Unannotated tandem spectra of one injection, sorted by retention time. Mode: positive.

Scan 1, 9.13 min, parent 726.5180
| m/z | rel. int. |
|---|---|
| 726.517 | 100 |
| 631.499 | 10 |
| 571.469 | 3 |
| 184.073 | 3 |
| 145.103 | 3 |

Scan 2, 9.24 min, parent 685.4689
| m/z | rel. int. |
|---|---|
| 685.469 | 100 |
| 683.449 | 10 |
| 587.466 | 7 |
| 506.459 | 5 |
| 389.232 | 4 |
| 334.211 | 4 |
| 333.203 | 10 |
| 107.086 | 4 |

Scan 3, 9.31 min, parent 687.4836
| m/z | rel. int. |
|---|---|
| 687.485 | 100 |
| 685.472 | 17 |
| 684.487 | 1 |
| 526.489 | 2 |
| 524.470 | 2 |
| 509.479 | 1 |
| 508.473 | 5 |
| 506.462 | 3 |
| 391.250 | 2 |
| 390.237 | 2 |
| 389.234 | 7 |
| 377.269 | 1 |
| 335.217 | 2 |
| 333.208 | 5 |
| 322.242 | 1 |
| 321.242 | 5 |
| 298.274 | 2 |
| 280.263 | 3 |
| 262.253 | 2 |

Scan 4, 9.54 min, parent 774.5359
| m/z | rel. int. |
|---|---|
| 772.573 | 5 |
| 740.522 | 8 |
| 712.528 | 4 |
| 711.529 | 11 |
| 710.525 | 6 |
| 656.440 | 6 |
| 635.524 | 5 |
| 616.501 | 5 |
| 615.507 | 12 |
| 601.520 | 8 |
| 600.513 | 37 |
| 599.508 | 76 |
| 597.411 | 4 |
| 589.486 | 5 |
| 533.430 | 8 |
| 503.376 | 4 |
| 492.373 | 6 |
| 491.377 | 11 |
| 353.270 | 5 |
| 352.156 | 10 |
| 339.291 | 10 |
| 337.276 | 12 |
| 263.240 | 9 |
| 220.168 | 4 |
| 185.077 | 7 |
| 184.074 | 100 |
| 109.099 | 4 |
| 83.087 | 4 |

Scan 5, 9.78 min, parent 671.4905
| m/z | rel. int. |
|---|---|
| 671.490 | 100 |
| 669.933 | 6 |
| 669.473 | 30 |
| 668.463 | 4 |
| 511.492 | 9 |
| 510.486 | 14 |
| 493.483 | 19 |
| 492.483 | 57 |
| 474.466 | 4 |
| 393.262 | 2 |
| 375.255 | 3 |
| 337.238 | 4 |
| 319.223 | 4 |
| 300.293 | 6 |
| 282.280 | 12 |
| 264.269 | 6 |
| 228.235 | 7 |
| 200.125 | 3 |

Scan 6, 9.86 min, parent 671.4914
| m/z | rel. int. |
|---|---|
| 671.490 | 48 |
| 669.474 | 100 |
| 668.464 | 3 |
| 622.423 | 2 |
| 375.258 | 5 |
| 373.240 | 2 |
| 335.224 | 2 |
| 333.204 | 2 |
| 319.227 | 5 |
| 317.210 | 5 |

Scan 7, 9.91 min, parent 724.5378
| m/z | rel. int. |
|---|---|
| 724.539 | 100 |
| 584.479 | 11 |
| 583.478 | 19 |
| 546.489 | 4 |
| 528.480 | 3 |
| 467.392 | 2 |
| 323.258 | 4 |
| 184.073 | 10 |
| 163.151 | 2 |

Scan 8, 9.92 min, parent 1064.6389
| m/z | rel. int. |
|---|---|
| 1064.637 | 8 |
| 1011.608 | 3 |
| 1010.603 | 4 |
| 902.576 | 3 |
| 866.563 | 3 |
| 848.552 | 3 |
| 819.545 | 7 |
| 818.542 | 14 |
| 601.515 | 8 |
| 600.512 | 43 |
| 599.508 | 100 |
| 599.397 | 2 |
| 466.137 | 8 |
| 430.114 | 3 |
| 412.104 | 4 |
| 350.148 | 3 |
| 304.083 | 3 |
| 286.069 | 2 |
| 268.061 | 4 |
| 263.239 | 4 |
| 250.047 | 5 |
| 220.038 | 6 |
| 188.092 | 2 |

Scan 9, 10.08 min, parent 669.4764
| m/z | rel. int. |
|---|---|
| 669.477 | 100 |
| 667.463 | 25 |
| 666.501 | 5 |
| 622.024 | 5 |
| 582.393 | 7 |
| 581.388 | 24 |
| 572.474 | 6 |
| 571.482 | 6 |
| 540.384 | 7 |
| 429.267 | 5 |
| 393.269 | 19 |
| 389.138 | 10 |
| 375.258 | 14 |
| 373.241 | 7 |
| 354.274 | 7 |
| 353.270 | 16 |
| 338.276 | 5 |
| 337.279 | 20 |
| 337.238 | 15 |
| 335.255 | 6 |
| 333.210 | 6 |
| 320.233 | 5 |
| 319.227 | 6 |
| 317.222 | 6 |
| 315.236 | 5 |
| 279.233 | 10 |
| 259.206 | 7 |
| 109.101 | 5 |

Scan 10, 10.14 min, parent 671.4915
| m/z | rel. int. |
|---|---|
| 671.491 | 100 |
| 669.476 | 7 |
| 651.457 | 1 |
| 624.435 | 2 |
| 623.432 | 3 |
| 584.402 | 1 |
| 583.402 | 2 |
| 582.431 | 1 |
| 581.416 | 1 |
| 544.377 | 1 |
| 543.368 | 2 |
| 542.395 | 1 |
| 541.362 | 2 |
| 431.281 | 1 |
| 389.232 | 1 |
| 377.265 | 1 |
| 376.254 | 1 |
| 375.255 | 4 |
| 373.246 | 1 |
| 353.273 | 1 |
| 339.292 | 1 |
| 337.280 | 1 |
| 335.225 | 1 |
| 333.206 | 2 |
| 321.241 | 1 |
| 320.229 | 1 |
| 319.226 | 5 |
| 317.211 | 1 |

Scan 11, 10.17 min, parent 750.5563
| m/z | rel. int. |
|---|---|
| 750.555 | 100 |
| 748.570 | 1 |
| 734.597 | 1 |
| 536.506 | 1 |
| 276.270 | 1 |
| 184.075 | 4 |
| 101.072 | 1 |

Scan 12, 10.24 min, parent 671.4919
| m/z | rel. int. |
|---|---|
| 671.491 | 100 |
| 669.473 | 3 |
| 391.248 | 2 |
| 375.255 | 2 |
| 355.288 | 1 |
| 337.275 | 2 |
| 336.225 | 1 |
| 335.221 | 7 |
| 333.213 | 1 |
| 331.203 | 1 |
| 321.242 | 1 |
| 319.226 | 2 |
| 259.203 | 1 |
| 239.241 | 1 |

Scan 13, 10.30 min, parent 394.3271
| m/z | rel. int. |
|---|---|
| 376.315 | 6 |
| 361.291 | 6 |
| 277.195 | 8 |
| 252.184 | 20 |
| 251.181 | 100 |
| 250.173 | 23 |
| 249.166 | 31 |
| 237.168 | 6 |
| 236.155 | 10 |
| 235.151 | 12 |
| 227.144 | 11 |
| 225.167 | 6 |
| 224.158 | 12 |
| 223.150 | 13 |
| 222.140 | 5 |
| 221.133 | 5 |
| 211.148 | 4 |
| 210.140 | 12 |
| 209.134 | 38 |
| 208.122 | 5 |
| 207.116 | 6 |
| 198.140 | 6 |
| 197.133 | 17 |
| 196.124 | 15 |
| 195.118 | 22 |
| 183.120 | 14 |
| 181.104 | 8 |
| 157.102 | 16 |

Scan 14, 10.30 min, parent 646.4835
| m/z | rel. int. |
|---|---|
| 646.481 | 100 |
| 644.463 | 2 |
| 643.461 | 5 |
| 628.511 | 2 |
| 376.257 | 6 |
| 375.254 | 29 |
| 373.238 | 5 |
| 353.274 | 5 |
| 351.253 | 4 |
| 349.235 | 8 |
| 337.281 | 2 |
| 336.259 | 2 |
| 335.260 | 10 |
| 333.245 | 2 |
| 319.223 | 9 |
| 317.213 | 11 |
| 294.217 | 3 |
| 293.209 | 17 |
| 277.219 | 5 |
| 259.206 | 2 |
| 233.222 | 2 |
| 149.137 | 2 |
| 136.123 | 2 |
| 135.122 | 2 |
| 121.103 | 4 |
| 109.100 | 2 |
| 107.087 | 2 |
| 83.089 | 2 |

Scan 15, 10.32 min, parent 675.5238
| m/z | rel. int. |
|---|---|
| 675.523 | 100 |
| 673.507 | 59 |
| 672.495 | 21 |
| 584.404 | 2 |
| 396.295 | 2 |
| 395.281 | 4 |
| 375.255 | 1 |
| 339.254 | 6 |
| 337.274 | 1 |
| 321.243 | 2 |
| 319.231 | 2 |

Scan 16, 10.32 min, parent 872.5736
| m/z | rel. int. |
|---|---|
| 872.575 | 4 |
| 819.544 | 4 |
| 818.538 | 4 |
| 601.516 | 9 |
| 600.513 | 45 |
| 599.509 | 100 |
| 574.498 | 5 |
| 573.493 | 16 |
| 337.277 | 2 |
| 274.070 | 3 |
| 263.239 | 6 |
| 220.039 | 7 |
| 176.093 | 4 |
| 158.082 | 4 |

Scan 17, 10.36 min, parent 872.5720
| m/z | rel. int. |
|---|---|
| 872.570 | 4 |
| 819.543 | 4 |
| 818.539 | 5 |
| 601.516 | 9 |
| 600.513 | 46 |
| 599.508 | 100 |
| 574.493 | 4 |
| 573.493 | 14 |
| 274.072 | 4 |
| 263.239 | 4 |
| 220.038 | 6 |
| 176.093 | 5 |
| 158.083 | 4 |

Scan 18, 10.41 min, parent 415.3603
| m/z | rel. int. |
|---|---|
| 413.328 | 4 |
| 205.125 | 9 |
| 191.110 | 16 |
| 177.091 | 16 |
| 153.055 | 17 |
| 152.080 | 13 |
| 151.075 | 100 |
| 150.068 | 7 |

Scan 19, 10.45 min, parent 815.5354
| m/z | rel. int. |
|---|---|
| 815.535 | 100 |
| 813.501 | 1 |
| 784.593 | 1 |
| 682.522 | 1 |
| 681.506 | 1 |
| 600.515 | 1 |
| 599.509 | 1 |
| 557.462 | 1 |
| 535.291 | 1 |
| 480.377 | 1 |
| 479.377 | 2 |
| 461.252 | 2 |
| 378.276 | 1 |
| 377.269 | 7 |
| 369.249 | 1 |
| 263.237 | 1 |
| 185.077 | 1 |
| 184.075 | 18 |

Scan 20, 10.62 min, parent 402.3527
| m/z | rel. int. |
|---|---|
| 402.353 | 49 |
| 191.106 | 6 |
| 178.098 | 9 |
| 177.092 | 69 |
| 163.077 | 10 |
| 151.073 | 4 |
| 150.068 | 17 |
| 149.093 | 5 |
| 149.060 | 6 |
| 139.075 | 5 |
| 138.068 | 52 |
| 137.061 | 100 |
| 136.053 | 30 |
| 121.064 | 5 |

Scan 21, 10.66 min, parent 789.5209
| m/z | rel. int. |
|---|---|
| 789.520 | 100 |
| 786.575 | 1 |
| 655.484 | 1 |
| 618.523 | 2 |
| 617.523 | 6 |
| 614.484 | 1 |
| 613.478 | 3 |
| 600.515 | 1 |
| 599.507 | 2 |
| 534.283 | 4 |
| 533.278 | 9 |
| 513.299 | 2 |
| 512.301 | 2 |
| 511.292 | 8 |
| 403.257 | 1 |
| 357.246 | 1 |
| 339.292 | 2 |
| 337.276 | 7 |
| 336.263 | 2 |
| 335.257 | 2 |
| 313.277 | 1 |
| 263.233 | 2 |
| 261.223 | 1 |
| 243.212 | 1 |
| 184.074 | 3 |
| 175.124 | 3 |
| 121.099 | 1 |
| 109.102 | 1 |

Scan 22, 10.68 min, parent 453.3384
| m/z | rel. int. |
|---|---|
| 453.338 | 16 |
| 205.049 | 7 |
| 188.042 | 10 |
| 187.038 | 100 |

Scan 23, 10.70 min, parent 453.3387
| m/z | rel. int. |
|---|---|
| 453.340 | 14 |
| 205.050 | 7 |
| 188.041 | 11 |
| 187.038 | 100 |

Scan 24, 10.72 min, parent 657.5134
| m/z | rel. int. |
|---|---|
| 657.514 | 100 |
| 655.490 | 16 |
| 655.406 | 1 |
| 654.486 | 34 |
| 653.500 | 1 |
| 618.519 | 1 |
| 617.521 | 2 |
| 600.522 | 1 |
| 599.520 | 1 |
| 377.271 | 2 |
| 359.254 | 1 |
| 355.289 | 1 |
| 339.292 | 1 |
| 337.279 | 4 |
| 322.244 | 1 |
| 321.244 | 8 |
| 319.228 | 1 |
| 175.150 | 1 |

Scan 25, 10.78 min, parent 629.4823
| m/z | rel. int. |
|---|---|
| 629.482 | 100 |
| 615.509 | 2 |
| 355.290 | 1 |
| 353.275 | 1 |
| 349.237 | 1 |
| 338.282 | 1 |
| 337.277 | 5 |
| 335.259 | 1 |
| 294.215 | 3 |
| 293.212 | 14 |
| 263.239 | 1 |
| 261.223 | 1 |
| 243.211 | 1 |
| 163.148 | 1 |
| 149.133 | 1 |
| 147.119 | 1 |
| 133.103 | 1 |
| 121.103 | 1 |
| 109.102 | 1 |

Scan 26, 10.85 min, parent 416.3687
| m/z | rel. int. |
|---|---|
| 416.369 | 29 |
| 205.123 | 2 |
| 192.111 | 3 |
| 191.108 | 20 |
| 177.093 | 6 |
| 164.084 | 3 |
| 152.081 | 16 |
| 151.077 | 100 |
| 150.069 | 21 |
| 123.081 | 3 |
| 122.073 | 2 |

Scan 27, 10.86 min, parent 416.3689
| m/z | rel. int. |
|---|---|
| 416.369 | 26 |
| 205.124 | 3 |
| 192.112 | 3 |
| 191.109 | 18 |
| 177.092 | 5 |
| 164.084 | 3 |
| 152.082 | 14 |
| 151.076 | 100 |
| 150.069 | 21 |
| 123.081 | 3 |
| 122.074 | 3 |

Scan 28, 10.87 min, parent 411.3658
| m/z | rel. int. |
|---|---|
| 411.368 | 3 |
| 205.126 | 6 |
| 191.108 | 17 |
| 177.092 | 15 |
| 164.084 | 2 |
| 163.113 | 2 |
| 152.085 | 3 |
| 151.077 | 100 |
| 150.069 | 13 |
| 149.096 | 3 |
| 138.069 | 2 |
| 135.118 | 2 |
| 135.084 | 2 |
| 123.080 | 4 |
| 109.066 | 7 |
| 97.067 | 7 |

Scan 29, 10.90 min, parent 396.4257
| m/z | rel. int. |
|---|---|
| 396.425 | 100 |
| 270.319 | 1 |
| 228.944 | 2 |
| 189.009 | 1 |
| 145.144 | 2 |
| 144.139 | 23 |
| 88.077 | 1 |

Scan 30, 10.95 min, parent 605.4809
| m/z | rel. int. |
|---|---|
| 605.482 | 100 |
| 603.466 | 37 |
| 602.499 | 4 |
| 589.492 | 2 |
| 322.241 | 3 |
| 321.244 | 14 |
| 311.254 | 3 |
| 265.182 | 4 |

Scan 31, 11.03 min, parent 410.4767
| m/z | rel. int. |
|---|---|
| 410.477 | 100 |
| 408.425 | 13 |
| 242.279 | 1 |
| 214.257 | 2 |
| 200.204 | 1 |
| 186.226 | 2 |
| 156.139 | 3 |
| 85.104 | 1 |
| 71.086 | 1 |

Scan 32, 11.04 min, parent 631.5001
| m/z | rel. int. |
|---|---|
| 631.500 | 100 |
| 629.548 | 4 |
| 629.496 | 6 |
| 617.526 | 4 |
| 585.540 | 2 |
| 377.270 | 2 |
| 355.290 | 4 |
| 351.219 | 2 |
| 337.278 | 5 |
| 321.243 | 9 |
| 313.274 | 2 |
| 263.240 | 2 |
| 245.228 | 2 |
| 109.107 | 1 |

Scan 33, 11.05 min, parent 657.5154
| m/z | rel. int. |
|---|---|
| 657.515 | 100 |
| 655.499 | 3 |
| 377.271 | 1 |
| 339.297 | 1 |
| 337.278 | 1 |
| 322.248 | 1 |
| 321.242 | 4 |

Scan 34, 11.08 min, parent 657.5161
| m/z | rel. int. |
|---|---|
| 657.515 | 100 |
| 655.504 | 1 |
| 378.273 | 1 |
| 377.271 | 3 |
| 359.257 | 1 |
| 339.294 | 2 |
| 338.282 | 2 |
| 337.279 | 5 |
| 323.248 | 1 |
| 322.248 | 4 |
| 321.244 | 24 |

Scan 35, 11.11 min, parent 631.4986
| m/z | rel. int. |
|---|---|
| 631.501 | 100 |
| 629.569 | 4 |
| 629.444 | 2 |
| 629.386 | 8 |
| 629.104 | 3 |
| 628.773 | 3 |
| 628.415 | 1 |
| 617.523 | 3 |
| 585.536 | 1 |
| 376.259 | 1 |
| 375.255 | 4 |
| 355.291 | 2 |
| 339.291 | 2 |
| 338.282 | 1 |
| 337.275 | 5 |
| 320.234 | 3 |
| 319.231 | 12 |
| 319.194 | 1 |
| 313.279 | 2 |
| 263.241 | 2 |
| 245.230 | 1 |
| 161.134 | 1 |
| 135.124 | 1 |
| 133.103 | 1 |
| 123.118 | 1 |
| 109.103 | 1 |
| 95.085 | 1 |
| 81.072 | 1 |

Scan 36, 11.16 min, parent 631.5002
| m/z | rel. int. |
|---|---|
| 631.500 | 100 |
| 629.766 | 1 |
| 629.441 | 1 |
| 629.104 | 2 |
| 628.767 | 3 |
| 375.255 | 1 |
| 350.244 | 1 |
| 349.239 | 1 |
| 340.293 | 1 |
| 339.293 | 4 |
| 337.278 | 1 |
| 320.234 | 1 |
| 319.229 | 3 |
| 313.280 | 1 |
| 294.216 | 3 |
| 293.213 | 16 |
| 263.238 | 1 |
| 135.120 | 1 |
| 121.102 | 1 |
| 109.103 | 1 |

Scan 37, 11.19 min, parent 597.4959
| m/z | rel. int. |
|---|---|
| 597.496 | 100 |
| 595.395 | 10 |
| 311.311 | 5 |
| 263.239 | 12 |
| 261.224 | 7 |
| 187.037 | 9 |
| 175.150 | 4 |
| 163.150 | 6 |
| 161.132 | 5 |
| 159.121 | 6 |
| 153.129 | 5 |
| 149.135 | 12 |
| 147.120 | 7 |
| 137.134 | 7 |
| 135.119 | 10 |
| 133.100 | 5 |
| 131.084 | 4 |
| 123.118 | 10 |
| 121.103 | 11 |
| 119.086 | 5 |
| 109.104 | 8 |
| 107.083 | 6 |
| 95.087 | 13 |
| 93.071 | 5 |
| 91.056 | 6 |
| 81.072 | 9 |
| 79.056 | 9 |
| 67.056 | 4 |

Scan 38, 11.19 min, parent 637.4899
| m/z | rel. int. |
|---|---|
| 637.491 | 100 |
| 635.492 | 2 |
| 634.512 | 7 |
| 618.519 | 4 |
| 617.517 | 8 |
| 353.277 | 3 |
| 340.296 | 4 |
| 339.295 | 19 |
| 279.237 | 2 |
| 261.221 | 3 |
| 153.133 | 2 |
| 149.135 | 2 |
| 117.962 | 2 |

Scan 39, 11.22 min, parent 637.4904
| m/z | rel. int. |
|---|---|
| 637.489 | 100 |
| 634.504 | 7 |
| 618.524 | 2 |
| 617.529 | 4 |
| 357.236 | 2 |
| 353.277 | 8 |
| 340.301 | 3 |
| 339.294 | 20 |
| 337.278 | 4 |
| 335.263 | 3 |
| 280.244 | 2 |
| 279.236 | 7 |
| 265.257 | 3 |
| 233.227 | 3 |
| 135.116 | 3 |
| 121.104 | 3 |
| 109.101 | 3 |

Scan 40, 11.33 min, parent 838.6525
| m/z | rel. int. |
|---|---|
| 838.653 | 100 |
| 599.510 | 1 |

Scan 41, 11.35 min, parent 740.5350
| m/z | rel. int. |
|---|---|
| 601.523 | 10 |
| 600.517 | 42 |
| 599.514 | 100 |
| 596.483 | 2 |
| 337.279 | 5 |
| 306.283 | 5 |
| 263.241 | 8 |
| 149.135 | 2 |
| 135.118 | 2 |
| 123.120 | 3 |
| 121.103 | 4 |
| 109.103 | 4 |
| 95.087 | 2 |

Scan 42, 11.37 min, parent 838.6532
| m/z | rel. int. |
|---|---|
| 838.653 | 100 |
| 835.547 | 1 |
| 784.499 | 1 |
| 600.503 | 1 |
| 599.516 | 1 |

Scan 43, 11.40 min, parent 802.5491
| m/z | rel. int. |
|---|---|
| 802.547 | 100 |
| 800.595 | 25 |
| 800.523 | 3 |
| 745.477 | 6 |
| 744.476 | 30 |
| 743.475 | 59 |
| 632.502 | 3 |
| 631.514 | 4 |
| 621.489 | 9 |
| 620.482 | 25 |
| 619.480 | 62 |
| 599.509 | 3 |
| 598.501 | 9 |
| 597.499 | 25 |
| 263.242 | 4 |
| 185.079 | 4 |
| 184.076 | 99 |
| 164.994 | 4 |
| 147.986 | 3 |
| 146.983 | 71 |
| 135.120 | 3 |
| 86.099 | 7 |

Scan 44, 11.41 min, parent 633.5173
| m/z | rel. int. |
|---|---|
| 633.518 | 100 |
| 631.503 | 22 |
| 630.540 | 1 |
| 617.527 | 1 |
| 500.411 | 1 |
| 377.278 | 1 |
| 376.258 | 1 |
| 375.258 | 2 |
| 353.273 | 1 |
| 340.299 | 1 |
| 339.293 | 2 |
| 321.245 | 2 |
| 320.240 | 1 |
| 319.232 | 5 |
| 314.283 | 1 |
| 313.281 | 2 |
| 233.226 | 1 |
| 135.117 | 1 |
| 121.102 | 1 |
| 109.098 | 1 |
| 95.086 | 1 |

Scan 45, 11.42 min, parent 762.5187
| m/z | rel. int. |
|---|---|
| 762.515 | 93 |
| 760.550 | 4 |
| 759.597 | 4 |
| 759.495 | 8 |
| 721.486 | 6 |
| 720.481 | 24 |
| 719.474 | 52 |
| 639.509 | 4 |
| 623.510 | 7 |
| 623.442 | 3 |
| 622.502 | 33 |
| 621.497 | 80 |
| 601.519 | 6 |
| 600.518 | 16 |
| 599.513 | 47 |
| 441.249 | 7 |
| 439.232 | 15 |
| 182.023 | 4 |
| 164.010 | 100 |
| 145.999 | 6 |
| 138.977 | 4 |
| 120.967 | 39 |

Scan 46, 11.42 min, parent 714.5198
| m/z | rel. int. |
|---|---|
| 711.569 | 4 |
| 711.441 | 6 |
| 657.510 | 6 |
| 587.477 | 3 |
| 575.501 | 10 |
| 574.502 | 39 |
| 573.499 | 100 |
| 335.264 | 4 |
| 314.282 | 4 |
| 313.276 | 10 |
| 304.266 | 6 |
| 261.224 | 2 |
| 240.247 | 3 |
| 239.240 | 5 |
| 163.152 | 3 |
| 123.119 | 2 |
| 121.101 | 3 |
| 95.086 | 5 |
| 93.073 | 3 |

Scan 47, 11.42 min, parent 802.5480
| m/z | rel. int. |
|---|---|
| 802.550 | 100 |
| 800.590 | 11 |
| 745.480 | 7 |
| 744.479 | 42 |
| 743.474 | 59 |
| 743.379 | 4 |
| 633.516 | 5 |
| 621.483 | 6 |
| 620.486 | 36 |
| 619.479 | 72 |
| 619.399 | 4 |
| 599.507 | 7 |
| 598.500 | 17 |
| 597.497 | 27 |
| 465.241 | 4 |
| 463.230 | 6 |
| 263.245 | 5 |
| 185.078 | 4 |
| 184.076 | 56 |
| 164.997 | 10 |
| 146.984 | 83 |
| 95.088 | 3 |
| 86.098 | 7 |

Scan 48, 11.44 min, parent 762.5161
| m/z | rel. int. |
|---|---|
| 762.516 | 93 |
| 759.599 | 4 |
| 759.485 | 11 |
| 721.491 | 3 |
| 720.477 | 20 |
| 719.474 | 52 |
| 639.499 | 6 |
| 623.511 | 8 |
| 622.498 | 34 |
| 621.495 | 84 |
| 601.514 | 4 |
| 600.517 | 21 |
| 599.514 | 48 |
| 459.248 | 3 |
| 457.240 | 5 |
| 441.251 | 4 |
| 439.228 | 5 |
| 263.241 | 3 |
| 182.020 | 4 |
| 164.011 | 100 |
| 163.983 | 7 |
| 146.000 | 5 |
| 120.968 | 43 |
| 95.090 | 3 |

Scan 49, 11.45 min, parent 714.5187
| m/z | rel. int. |
|---|---|
| 659.534 | 7 |
| 587.476 | 2 |
| 575.502 | 7 |
| 574.503 | 36 |
| 573.498 | 100 |
| 335.264 | 3 |
| 313.275 | 7 |
| 304.266 | 4 |
| 261.225 | 4 |
| 239.241 | 10 |
| 184.080 | 3 |
| 163.147 | 3 |
| 135.116 | 3 |
| 109.105 | 2 |
| 81.072 | 3 |

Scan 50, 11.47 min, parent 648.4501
| m/z | rel. int. |
|---|---|
| 648.449 | 100 |
| 646.524 | 8 |
| 645.521 | 11 |
| 645.468 | 6 |
| 632.432 | 7 |
| 632.108 | 6 |

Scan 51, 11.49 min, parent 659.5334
| m/z | rel. int. |
|---|---|
| 659.534 | 100 |
| 657.525 | 1 |
| 377.272 | 3 |
| 341.299 | 1 |
| 340.298 | 2 |
| 339.295 | 5 |
| 323.249 | 1 |
| 322.249 | 6 |
| 321.246 | 24 |

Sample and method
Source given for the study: food fermentation metagenome
Acquired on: maXis
Preparation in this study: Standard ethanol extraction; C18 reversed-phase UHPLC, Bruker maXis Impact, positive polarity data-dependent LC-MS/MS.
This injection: material: Tempeh_fermented_soybean_product; food description: raw lentil tempeh; method: maXis Impact, C18 RP-UHPLC, positive mode LC-MS/MS; extract: ethanol
Data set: GFOP - Food - Plate4 fermented
Repository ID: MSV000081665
